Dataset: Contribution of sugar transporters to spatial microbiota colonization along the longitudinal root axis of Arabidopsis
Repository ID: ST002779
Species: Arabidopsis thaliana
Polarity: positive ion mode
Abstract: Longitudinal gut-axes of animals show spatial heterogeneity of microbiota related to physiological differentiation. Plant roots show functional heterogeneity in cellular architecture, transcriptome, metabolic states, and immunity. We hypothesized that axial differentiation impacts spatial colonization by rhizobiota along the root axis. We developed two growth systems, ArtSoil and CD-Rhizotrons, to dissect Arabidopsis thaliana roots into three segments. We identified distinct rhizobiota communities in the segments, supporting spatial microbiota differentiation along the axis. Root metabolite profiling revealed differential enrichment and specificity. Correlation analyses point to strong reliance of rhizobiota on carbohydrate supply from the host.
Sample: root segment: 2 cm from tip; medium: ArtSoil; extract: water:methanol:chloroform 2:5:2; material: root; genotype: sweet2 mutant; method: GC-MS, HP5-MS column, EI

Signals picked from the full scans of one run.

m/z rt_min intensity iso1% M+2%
254.1 12.04 3.7e3 - -
179.0 12.04 2.4e3 - -
295.1 12.06 2.7e3 29 -
310.1 12.07 2.2e3 - -
244.1 12.07 4.4e3 - -
188.0 12.13 1.7e3 - -
70.0 12.13 6.0e3 - -
143.0 12.13 3.3e3 - -
144.1 12.13 2.9e3 - -
216.0 12.13 2.4e3 - -
243.0 12.13 2.0e3 - -
162.0 12.14 1.7e3 - -
187.0 12.15 1.6e3 - -
172.0 12.17 2.9e3 - -
130.0 12.18 9.2e3 - -
113.0 12.18 6.2e3 - -
72.0 12.18 5.9e3 - -
174.0 12.18 5.5e3 - -
101.0 12.18 5.2e3 - -
203.1 12.18 4.7e3 - -
150.0 12.18 3.3e3 - -
112.0 12.18 2.8e3 - -
155.1 12.18 2.5e3 - -
89.0 12.18 2.3e3 - -
144.0 12.18 2.1e3 - -
143.0 12.18 2.0e3 - -
98.0 12.18 2.0e3 - -
154.0 12.18 1.7e3 - -
245.2 12.18 8.3e3 - -
140.0 12.18 8.0e3 - -
320.1 12.18 7.2e3 - -
221.1 12.18 7.2e3 23 -
274.1 12.18 6.8e3 25 24
115.0 12.18 6.2e3 - -
132.0 12.18 6.0e3 - -
114.0 12.18 5.6e3 - -
202.1 12.18 4.3e3 - -
244.1 12.18 3.4e3 - -
159.0 12.18 3.3e3 - -
214.0 12.18 3.1e3 - -
